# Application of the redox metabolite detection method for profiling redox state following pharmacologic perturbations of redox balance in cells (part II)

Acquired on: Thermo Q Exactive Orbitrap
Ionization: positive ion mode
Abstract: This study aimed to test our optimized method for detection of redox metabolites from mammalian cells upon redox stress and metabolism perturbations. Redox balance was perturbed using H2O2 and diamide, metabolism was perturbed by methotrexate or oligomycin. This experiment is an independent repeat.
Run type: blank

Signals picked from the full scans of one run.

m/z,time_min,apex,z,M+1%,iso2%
156.138,13.41,4.7e4,-,-,-
229.235,13.41,4.7e4,-,-,-
201.973,13.48,6.2e4,-,-,-
256.983,13.48,5.8e4,-,-,-
212.105,13.48,5.6e4,-,-,-
142.086,13.55,4.7e4,-,-,-
142.948,13.59,2.9e5,-,-,-
177.958,13.59,5.3e4,-,-,-
153.127,13.59,5.0e4,-,-,-
262.907,13.66,5.8e4,-,-,-
212.105,13.66,5.6e4,-,-,-
212.087,13.70,5.3e4,-,-,-
277.179,13.70,5.0e4,-,-,-
239.932,13.70,4.7e4,-,-,-
251.046,13.70,4.5e4,-,-,-
212.085,13.74,6.6e4,-,-,-
153.051,13.74,5.0e4,-,-,-
686.200,13.74,4.6e4,-,-,-
203.007,13.77,1.3e5,-,-,-
177.149,13.77,5.0e4,-,-,-
213.094,13.81,4.5e4,-,-,-
139.018,13.84,7.1e4,-,-,-
190.050,13.84,4.7e4,-,-,-
139.017,14.03,7.2e4,-,-,-
376.892,14.06,8.5e4,-,-,-
212.106,14.06,6.3e4,-,-,-
398.874,14.06,5.3e4,-,-,-
294.227,14.06,4.5e4,-,-,-
297.960,14.10,1.2e5,-,-,-
139.018,14.21,6.7e4,-,-,-
212.085,14.21,6.5e4,-,-,-
254.994,14.21,4.9e4,-,-,-
290.269,14.25,4.5e4,-,-,-
212.086,14.28,6.3e4,-,-,-
144.138,14.28,5.1e4,-,-,-
155.118,14.32,4.9e4,-,-,-
74.096,14.43,1.6e6,-,-,-
139.018,14.43,6.4e4,-,-,-
212.105,14.43,5.4e4,-,-,-
88.112,14.43,5.1e4,-,-,-
